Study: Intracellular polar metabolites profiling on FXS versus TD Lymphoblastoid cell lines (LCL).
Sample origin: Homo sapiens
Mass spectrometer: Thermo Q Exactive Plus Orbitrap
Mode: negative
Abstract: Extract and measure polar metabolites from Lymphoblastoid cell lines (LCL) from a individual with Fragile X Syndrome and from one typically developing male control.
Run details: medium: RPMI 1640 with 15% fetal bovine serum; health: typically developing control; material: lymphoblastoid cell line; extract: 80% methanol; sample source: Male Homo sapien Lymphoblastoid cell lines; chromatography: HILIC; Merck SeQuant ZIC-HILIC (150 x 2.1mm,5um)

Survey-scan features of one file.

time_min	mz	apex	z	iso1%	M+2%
7.45	210.842	6.5e4	-	-	-
7.45	117.054	5.6e4	-	-	-
7.45	162.030	5.5e4	-	-	-
7.45	92.959	5.5e4	-	-	-
7.45	346.879	5.2e4	-	-	-
7.45	158.071	4.9e4	-	-	-
7.45	311.912	4.3e4	-	-	-
7.45	286.049	5.9e4	-	-	-
7.45	304.016	4.9e4	-	-	-
7.47	87.007	4.4e5	-	-	-
7.47	160.062	1.9e5	-	-	-
7.47	96.958	9.1e4	-	-	-
7.47	223.073	6.9e4	-	-	-
7.47	229.049	6.8e4	-	-	-
7.47	244.084	6.3e4	-	-	-
7.47	213.078	5.6e4	-	-	-
7.47	123.030	5.4e4	-	-	-
7.47	239.069	5.0e4	-	-	-
7.47	221.068	4.8e4	-	-	-
7.47	258.100	4.6e4	-	-	-
7.50	146.866	2.9e5	-	-	-
7.50	78.958	2.4e5	-	-	-
7.50	98.973	2.1e5	-	-	-
7.50	110.974	1.8e5	-	-	-
7.50	169.097	1.3e5	-	-	-
7.50	112.922	1.2e5	-	-	-
7.50	320.092	8.3e4	1	13	-
7.50	292.892	5.5e4	-	-	-
7.50	247.040	5.4e4	-	-	-
7.50	348.888	5.1e4	-	-	-
7.52	96.921	3.5e5	-	-	-
7.52	312.909	1.5e5	-	-	-
7.52	96.964	1.4e5	-	-	-
7.52	276.932	6.9e4	-	-	-
7.54	252.942	1.5e5	-	-	-
7.54	196.064	1.3e5	-	-	-
7.54	148.863	1.2e5	-	-	-
7.54	258.921	8.2e4	-	-	-
7.54	239.115	6.7e4	1	7	-
7.54	254.939	6.4e4	-	-	-
7.54	172.072	5.9e4	-	-	-
7.54	336.899	4.3e4	-	-	-
7.57	198.954	2.9e5	-	-	-
7.57	98.969	7.5e4	-	-	-
7.57	251.945	5.3e4	-	-	-
7.57	236.078	5.0e4	-	-	-
7.57	125.023	4.2e4	-	-	-
7.59	326.065	3.7e5	1	11	-
7.59	321.050	1.1e5	-	-	-
7.59	232.084	8.9e4	-	-	-
7.59	197.957	7.6e4	-	-	-
7.59	96.055	7.5e4	-	-	-
7.59	191.093	5.5e4	-	-	-
7.59	251.105	5.0e4	-	-	-
7.59	210.899	4.9e4	-	-	-
7.59	245.125	4.2e4	-	-	-
7.59	173.117	4.2e4	-	-	-
7.62	286.880	2.0e5	-	-	-
7.62	208.902	9.1e4	-	-	-
7.62	226.868	8.3e4	-	-	-
7.62	82.971	7.2e4	-	-	-
7.62	156.056	6.8e4	-	-	-
7.62	176.858	5.4e4	-	-	-
7.62	252.100	5.4e4	-	-	-
7.64	328.062	9.8e4	1	9	-
7.64	148.890	6.9e4	-	-	-
7.64	137.023	6.4e4	-	-	-
7.64	154.946	4.3e4	-	-	-
7.66	130.040	4.0e5	-	-	-
7.66	72.942	3.8e5	-	-	-
7.66	93.008	3.2e5	-	-	-
7.66	70.945	2.6e5	-	-	-
7.66	172.062	2.5e5	-	-	-
7.66	160.051	1.8e5	-	-	-
7.66	150.030	1.6e5	-	-	-
7.66	146.035	1.6e5	-	-	-
7.66	288.877	1.5e5	-	-	-
7.66	116.024	1.5e5	-	-	-
7.66	214.073	1.5e5	-	-	-
7.66	158.046	1.2e5	-	-	-
7.66	146.071	1.1e5	-	-	-
7.66	120.019	9.9e4	-	-	-
7.66	146.054	9.6e4	-	-	-
7.66	178.061	9.4e4	-	-	-
7.66	96.959	9.3e4	-	-	-
7.66	199.073	9.3e4	-	-	-
7.66	108.901	9.2e4	-	-	-
7.66	132.019	9.1e4	-	-	-
7.66	204.088	8.6e4	-	-	-
7.66	176.046	8.2e4	-	-	-
7.66	135.067	8.1e4	-	-	-
7.66	147.030	7.8e4	-	-	-
7.66	194.058	7.8e4	-	-	-
7.66	199.062	6.7e4	-	-	-
7.66	169.051	6.6e4	-	-	-
7.66	174.066	6.4e4	-	-	-
7.69	118.040	3.8e5	-	-	-
7.69	108.019	3.5e5	-	-	-
7.69	202.073	2.7e5	-	-	-
7.69	160.062	2.5e5	-	-	-
7.69	125.000	2.5e5	-	-	-
7.69	96.965	2.3e5	-	-	-
7.69	152.046	2.3e5	-	-	-
7.69	164.046	2.0e5	-	-	-
7.69	138.030	2.0e5	-	-	-
7.69	96.972	2.0e5	-	-	-
7.69	213.015	2.0e5	-	-	-
7.69	172.027	1.9e5	-	-	-
7.69	191.057	1.9e5	-	-	-
7.69	140.045	1.9e5	-	-	-
7.69	80.973	1.8e5	-	-	-
7.69	184.062	1.8e5	-	-	-
7.69	123.019	1.8e5	-	-	-
7.69	166.061	1.8e5	-	-	-
7.69	138.066	1.6e5	-	-	-
7.69	105.018	1.6e5	-	-	-
7.69	205.072	1.5e5	-	-	-
7.69	188.057	1.5e5	-	-	-
7.69	190.073	1.5e5	-	-	-
7.69	156.040	1.5e5	-	-	-
7.69	151.061	1.4e5	-	-	-
7.69	161.082	1.3e5	-	-	-
7.69	174.078	1.3e5	-	-	-
7.69	127.014	1.2e5	-	-	-
7.69	218.068	1.2e5	-	-	-
7.69	102.018	1.2e5	-	-	-
7.69	212.094	1.1e5	-	-	-
7.69	200.093	1.1e5	-	-	-
7.69	176.056	1.1e5	-	-	-
7.69	94.994	1.1e5	-	-	-
7.69	153.030	1.1e5	-	-	-
7.69	200.057	1.1e5	-	-	-
7.69	113.034	1.1e5	-	-	-
7.69	243.100	1.0e5	-	-	-
7.69	151.050	1.0e5	-	-	-
7.69	74.939	1.0e5	-	-	-
7.69	193.072	9.7e4	-	-	-
7.69	126.997	9.6e4	-	-	-
7.69	167.057	8.9e4	-	-	-
7.69	177.041	8.7e4	-	-	-
7.69	108.038	8.4e4	-	-	-
7.69	98.962	8.4e4	-	-	-
7.69	108.055	8.4e4	-	-	-
7.69	229.049	8.1e4	-	-	-
7.69	162.030	8.0e4	-	-	-
7.69	126.030	8.0e4	-	-	-
7.69	227.069	7.7e4	-	-	-
7.69	107.037	7.5e4	-	-	-
7.69	228.866	7.4e4	-	-	-
7.69	158.035	7.1e4	-	-	-
7.69	209.059	7.0e4	-	-	-
7.69	123.030	6.8e4	-	-	-
7.69	135.019	6.8e4	-	-	-
7.69	221.068	6.5e4	-	-	-
7.69	170.846	6.5e4	-	-	-
7.69	230.068	6.3e4	-	-	-
7.69	135.055	6.3e4	-	-	-
7.69	142.040	6.2e4	-	-	-
7.69	168.849	6.1e4	-	-	-
7.69	119.985	6.0e4	-	-	-
7.69	252.066	5.9e4	-	-	-
7.69	220.084	5.9e4	-	-	-
7.69	189.041	5.8e4	-	-	-
7.69	319.241	5.6e4	-	-	-
7.69	291.210	5.4e4	-	-	-
7.69	225.054	5.4e4	-	-	-
7.69	234.099	5.3e4	-	-	-
7.69	243.065	5.0e4	-	-	-
7.69	266.081	4.9e4	-	-	-
7.69	282.076	4.9e4	-	-	-
7.69	259.095	4.8e4	-	-	-
7.69	139.014	4.5e4	-	-	-
7.69	240.100	4.5e4	-	-	-
7.69	271.095	4.3e4	-	-	-
7.71	144.869	3.5e5	-	-	-
7.71	196.064	1.1e5	-	-	-
7.71	100.970	9.5e4	-	-	-
7.71	329.153	7.2e4	-	-	-
7.71	134.046	4.7e4	-	-	-
7.74	134.882	3.9e5	-	-	-
7.74	146.866	3.2e5	-	-	-
7.74	233.924	9.0e4	-	-	-
7.74	378.098	7.2e4	-	-	-
7.76	166.027	4.5e5	-	-	-
7.76	155.910	3.9e5	-	-	-
7.76	88.003	3.4e5	-	-	-
7.76	364.119	3.3e5	1	14	-
7.76	157.907	2.9e5	-	-	-
7.76	288.909	2.7e5	-	-	-
7.76	172.957	2.6e5	-	-	-
7.76	306.077	2.5e5	-	-	-
7.76	211.001	2.0e5	-	-	-
7.76	209.934	1.6e5	-	-	-
7.76	168.024	1.5e5	-	-	-
7.76	318.011	1.4e5	-	-	-
7.76	150.886	1.4e5	-	-	-
7.76	330.919	1.4e5	1	29	40
7.76	288.120	1.3e5	1	28	-
7.76	159.844	1.2e5	-	-	-
7.76	241.029	1.1e5	-	-	-
7.76	178.858	1.1e5	-	-	-
7.76	270.798	1.1e5	-	-	-
7.76	287.912	1.0e5	-	-	-
7.76	152.883	1.0e5	-	-	-
7.76	364.889	1.0e5	-	-	-
7.76	161.841	9.4e4	-	-	-
7.76	268.902	9.0e4	-	-	-
7.76	366.886	7.7e4	-	-	-
7.76	89.020	7.5e4	-	-	-
7.76	223.985	6.3e4	-	-	-
7.76	227.968	5.2e4	-	-	-
7.76	249.109	5.0e4	-	-	-
7.76	251.945	4.9e4	-	-	-
7.76	228.064	4.6e4	-	-	-
7.76	234.931	4.6e4	-	-	-
7.76	344.076	4.6e4	-	-	-
7.76	225.971	2.1e5	-	-	-
7.76	280.999	1.9e5	1	10	-
7.76	223.973	1.8e5	-	-	-
7.76	361.008	1.8e5	1	14	-
7.76	312.909	1.7e5	1	23	44
7.76	282.034	1.2e5	-	-	-
7.76	360.011	4.9e4	-	-	-
7.76	311.912	4.7e4	-	-	-
7.78	135.029	3.5e5	-	-	-
7.78	82.953	3.2e5	-	-	-
7.78	116.034	2.6e5	-	-	-
7.78	245.043	2.3e5	-	-	-
7.78	152.871	1.6e5	-	-	-
7.78	180.859	1.4e5	-	-	-
7.78	84.950	1.3e5	-	-	-
7.78	122.018	1.2e5	-	-	-
7.78	174.860	1.1e5	-	-	-
7.78	191.019	9.6e4	-	-	-
7.78	328.169	9.5e4	1	17	59
7.78	96.977	7.8e4	-	-	-
7.78	98.948	7.7e4	-	-	-
7.78	201.041	7.5e4	-	-	-
7.78	96.962	6.3e4	-	-	-
7.78	199.097	6.1e4	-	-	-
7.78	239.077	5.5e4	-	-	-
7.78	247.921	5.1e4	-	-	-
7.78	257.924	4.5e4	-	-	-
7.78	245.078	4.5e4	-	-	-
7.78	245.924	4.2e4	-	-	-
7.79	347.075	1.9e5	1	11	40
7.79	260.980	6.1e4	-	-	-
7.79	231.088	5.5e4	-	-	-
7.79	294.179	4.2e4	-	-	-
7.81	187.061	3.9e5	-	-	-
7.81	147.067	3.2e5	-	-	-
7.81	170.832	2.8e5	-	-	-
7.81	162.066	2.8e5	-	-	-
7.81	198.078	2.5e5	-	-	-
7.81	216.089	2.4e5	-	-	-
7.81	168.835	2.0e5	-	-	-
7.81	146.071	1.9e5	-	-	-
7.81	133.040	1.8e5	-	-	-
7.81	119.024	1.6e5	-	-	-
7.81	201.077	1.5e5	-	-	-
7.81	172.829	1.4e5	-	-	-
7.81	213.089	1.4e5	-	-	-
7.81	160.062	1.3e5	-	-	-
7.81	210.078	1.2e5	-	-	-
7.81	178.061	1.2e5	-	-	-
7.81	214.073	1.2e5	-	-	-
7.81	108.038	1.2e5	-	-	-
7.81	108.055	1.2e5	-	-	-
7.81	183.067	1.1e5	-	-	-
7.81	193.073	1.1e5	-	-	-
7.81	174.066	1.1e5	-	-	-
7.81	140.045	1.1e5	-	-	-
7.81	154.868	1.1e5	-	-	-
7.81	99.007	1.0e5	-	-	-
7.81	72.992	1.0e5	-	-	-
7.81	135.894	1.0e5	-	-	-
7.81	138.019	9.7e4	-	-	-
7.81	211.073	9.3e4	-	-	-
7.81	74.960	8.9e4	-	-	-
7.81	138.859	8.8e4	-	-	-
7.81	199.062	8.4e4	-	-	-
7.81	256.059	8.3e4	-	-	-
7.81	217.072	8.2e4	-	-	-
7.81	96.055	8.1e4	-	-	-
7.81	200.093	7.9e4	-	-	-
7.81	239.105	7.8e4	-	-	-
7.81	158.035	7.8e4	-	-	-
7.81	142.040	7.5e4	-	-	-
7.81	246.100	6.6e4	-	-	-
7.81	211.097	6.2e4	-	-	-
7.81	261.055	6.1e4	-	-	-
7.81	227.105	5.9e4	-	-	-
7.81	155.035	5.8e4	-	-	-
7.81	229.049	4.8e4	-	-	-
7.81	213.077	4.6e4	-	-	-
7.81	258.982	4.4e4	-	-	-
7.81	223.024	1.8e5	-	-	-
7.83	136.862	3.8e5	-	-	-
7.83	129.018	3.5e5	-	-	-
7.83	136.891	2.6e5	-	-	-
7.83	293.176	2.2e5	-	-	-
7.83	110.023	1.8e5	-	-	-
7.83	85.028	1.7e5	-	-	-
7.83	119.946	1.1e5	-	-	-
7.83	173.828	9.4e4	-	-	-
7.83	158.081	8.2e4	-	-	-
7.83	193.815	4.6e4	-	-	-
7.83	146.060	4.2e4	-	-	-
7.84	664.119	2.9e5	1	24	7
7.85	101.023	4.1e5	-	-	-
7.85	96.971	2.4e5	-	-	-
7.85	143.034	2.3e5	-	-	-
7.85	117.055	7.5e4	-	-	-
7.85	238.109	5.8e4	-	-	-
7.85	167.057	5.7e4	-	-	-
7.88	142.050	3.8e5	-	-	-
7.88	119.034	2.5e5	-	-	-
7.88	187.097	2.5e5	-	-	-
7.88	224.962	1.2e5	-	-	-
7.88	185.118	1.1e5	-	-	-
7.88	213.186	1.0e5	-	-	-
7.88	188.009	8.1e4	-	-	-
7.88	247.041	7.8e4	-	-	-
7.88	146.965	7.1e4	-	-	-
7.88	96.976	6.3e4	-	-	-
7.88	369.121	6.1e4	1	13	-
7.88	302.959	4.4e4	-	-	-
7.88	126.904	4.2e4	-	-	-
7.88	294.070	1.2e5	1	7	-
7.90	185.081	2.1e5	-	-	-
7.90	310.115	1.1e5	1	6	-
7.90	122.019	1.1e5	-	-	-
7.90	188.020	8.5e4	-	-	-
7.90	78.958	7.9e4	-	-	-
7.90	298.115	7.0e4	-	-	-
7.91	366.109	1.4e5	-	-	-
7.93	292.073	3.0e5	1	8	-
7.93	202.073	2.4e5	-	-	-
7.93	242.080	2.3e5	1	6	-
7.93	216.089	2.1e5	-	-	-
7.93	146.035	1.9e5	-	-	-
7.93	144.056	1.9e5	-	-	-
7.93	213.089	1.8e5	-	-	-
7.93	146.071	1.8e5	-	-	-
7.93	164.046	1.7e5	-	-	-
7.93	256.096	1.7e5	1	15	-
7.93	225.089	1.6e5	-	-	-
7.93	228.089	1.6e5	-	-	-
7.93	190.073	1.5e5	-	-	-
7.93	214.073	1.4e5	-	-	-
7.93	197.021	1.4e5	-	-	-
7.93	133.059	1.3e5	-	-	-
7.93	201.801	1.2e5	-	-	-
7.93	119.060	1.0e5	-	-	-
7.93	108.055	9.9e4	-	-	-
7.93	229.084	9.0e4	-	-	-
7.93	164.082	8.6e4	-	-	-
7.93	174.078	8.2e4	-	-	-
7.93	159.030	7.7e4	-	-	-
7.93	110.043	7.5e4	-	-	-
7.93	177.040	7.5e4	-	-	-
7.93	203.056	6.6e4	-	-	-
7.93	176.046	6.6e4	-	-	-
7.93	224.094	6.4e4	-	-	-
7.93	126.018	5.8e4	-	-	-
7.93	223.074	5.6e4	-	-	-
7.93	229.072	5.2e4	-	-	-
7.93	268.095	4.5e4	-	-	-
7.93	302.101	8.0e4	1	8	-
7.95	295.043	9.1e4	-	-	-
7.95	204.089	7.2e4	-	-	-
7.97	141.979	2.4e5	-	-	-
7.97	125.023	9.0e4	-	-	-
7.97	89.042	9.0e4	-	-	-
7.97	139.112	8.5e4	-	-	-
7.97	116.927	7.7e4	-	-	-
7.97	183.102	7.2e4	-	-	-
7.97	126.055	6.8e4	-	-	-
7.97	80.010	4.8e4	-	-	-
7.97	226.048	4.8e4	-	-	-
7.97	247.059	4.6e4	-	-	-
7.97	99.080	4.6e4	-	-	-
7.97	257.819	4.5e4	-	-	-
8.00	166.053	3.6e5	-	-	-
8.00	71.012	2.7e5	-	-	-
8.00	242.052	2.4e5	-	-	-
8.00	239.140	1.2e5	-	-	-
8.00	297.244	1.1e5	-	-	-
8.00	78.958	9.8e4	-	-	-
8.00	145.086	8.5e4	-	-	-
8.00	271.228	6.3e4	-	-	-
8.00	99.969	5.6e4	-	-	-
8.00	149.035	5.4e4	-	-	-
8.00	253.145	5.3e4	-	-	-
8.00	201.040	5.2e4	-	-	-
8.00	293.011	4.9e4	-	-	-
8.00	170.081	4.6e4	-	-	-
8.00	309.171	4.4e4	-	-	-
8.00	482.102	4.3e4	-	-	-
8.00	368.038	4.2e4	-	-	-
